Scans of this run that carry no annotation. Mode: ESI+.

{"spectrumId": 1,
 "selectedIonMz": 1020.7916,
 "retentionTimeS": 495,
 "mz": [1018.234, 928.607, 881.465, 794.416, 578.766, 523.220, 366.140, 365.131, 339.155, 299.239, 289.248, 233.070, 207.947, 177.090, 175.134, 174.992, 173.155, 115.117],
 "rel": [45, 61, 57, 50, 48, 45, 48, 45, 57, 52, 100, 43, 50, 45, 61, 50, 100, 61]}

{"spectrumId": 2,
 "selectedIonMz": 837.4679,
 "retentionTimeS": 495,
 "mz": [837.459, 835.632, 834.660, 758.593, 757.557, 751.493, 736.527, 735.523, 719.529, 718.510, 718.433, 717.505, 690.034, 381.760, 332.879, 239.089, 161.137, 135.123],
 "rel": [100, 16, 8, 7, 10, 7, 25, 13, 8, 9, 9, 29, 9, 7, 8, 10, 8, 8]}

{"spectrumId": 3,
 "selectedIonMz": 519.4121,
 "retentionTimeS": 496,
 "mz": [514.879, 514.362, 513.873, 513.368, 511.889, 511.393, 510.892, 485.352, 298.741, 289.235, 272.198, 243.176, 241.199, 232.199, 231.195, 173.153, 117.091, 115.110],
 "rel": [9, 11, 26, 41, 40, 92, 100, 12, 11, 14, 14, 10, 13, 11, 23, 34, 12, 16]}

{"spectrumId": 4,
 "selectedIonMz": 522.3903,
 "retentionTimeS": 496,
 "mz": [522.384, 520.412, 519.904, 519.403, 513.874, 513.370, 511.889, 511.393, 510.892, 359.262, 291.228, 273.173, 269.722, 243.171, 231.194, 173.154, 117.092, 115.112],
 "rel": [100, 27, 41, 41, 30, 34, 28, 62, 43, 14, 13, 15, 23, 15, 20, 55, 18, 35]}

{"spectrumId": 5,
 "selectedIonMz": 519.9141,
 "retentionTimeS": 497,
 "mz": [519.907, 514.370, 513.873, 513.370, 511.897, 511.393, 510.893, 356.786, 327.753, 299.240, 298.742, 272.702, 270.219, 269.718, 231.195, 173.154, 117.091, 115.112],
 "rel": [59, 14, 22, 44, 29, 73, 100, 13, 12, 14, 12, 11, 21, 12, 21, 34, 24, 19]}

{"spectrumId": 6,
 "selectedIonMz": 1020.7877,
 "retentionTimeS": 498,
 "mz": [1020.778, 1018.477, 1003.725, 715.516, 349.250, 337.199, 327.813, 307.248, 289.235, 271.188, 268.897, 231.197, 231.156, 177.141, 173.156, 159.134, 117.090, 115.082],
 "rel": [100, 3, 3, 2, 2, 2, 2, 3, 8, 3, 2, 4, 3, 3, 9, 2, 3, 3]}

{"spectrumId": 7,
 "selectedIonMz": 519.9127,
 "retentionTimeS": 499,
 "mz": [519.906, 514.369, 513.872, 513.367, 512.392, 511.893, 511.390, 510.893, 502.374, 349.265, 301.221, 271.214, 243.182, 233.179, 231.194, 174.159, 173.153, 115.111],
 "rel": [87, 17, 13, 51, 12, 32, 95, 100, 15, 12, 17, 13, 25, 18, 21, 16, 33, 22]}

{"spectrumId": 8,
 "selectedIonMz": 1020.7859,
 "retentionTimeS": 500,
 "mz": [1020.777, 1016.748, 1003.756, 915.362, 807.836, 761.632, 617.875, 391.073, 365.128, 346.780, 249.207, 233.134, 182.090, 175.127, 173.153, 133.069, 125.092, 116.120],
 "rel": [100, 8, 16, 7, 7, 7, 6, 8, 6, 6, 7, 6, 7, 7, 14, 8, 8, 6]}

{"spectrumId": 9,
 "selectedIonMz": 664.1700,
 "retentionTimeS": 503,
 "mz": [664.161, 662.643, 662.511, 662.168, 661.838, 658.471, 658.148, 656.843, 656.499, 656.149, 337.096, 327.763, 298.736, 233.173, 231.196, 175.134, 173.153, 115.111],
 "rel": [54, 34, 33, 65, 100, 25, 34, 24, 30, 34, 22, 23, 19, 28, 23, 23, 24, 16]}

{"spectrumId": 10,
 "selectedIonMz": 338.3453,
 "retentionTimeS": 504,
 "mz": [338.343, 322.315, 321.308, 303.292, 251.239, 247.238, 233.021, 219.216, 209.204, 205.189, 198.184, 184.886, 169.161, 161.131, 151.102, 112.120],
 "rel": [100, 18, 20, 13, 13, 15, 14, 13, 14, 14, 17, 23, 16, 14, 17, 14]}

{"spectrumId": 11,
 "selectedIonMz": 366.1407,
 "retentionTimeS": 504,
 "mz": [366.138, 364.126, 347.283, 243.103],
 "rel": [100, 8, 10, 10]}

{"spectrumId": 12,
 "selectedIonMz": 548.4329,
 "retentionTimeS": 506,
 "mz": [548.427, 543.388, 542.392, 540.912, 540.411, 539.915, 537.007, 356.792, 330.252, 328.757, 320.763, 299.748, 298.740, 272.695, 269.723, 231.188, 173.155, 115.110],
 "rel": [100, 17, 24, 34, 83, 97, 16, 13, 11, 11, 14, 12, 26, 13, 16, 16, 25, 18]}

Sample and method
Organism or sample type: Homo sapiens
MS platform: maXis
Material: skin swab
Project: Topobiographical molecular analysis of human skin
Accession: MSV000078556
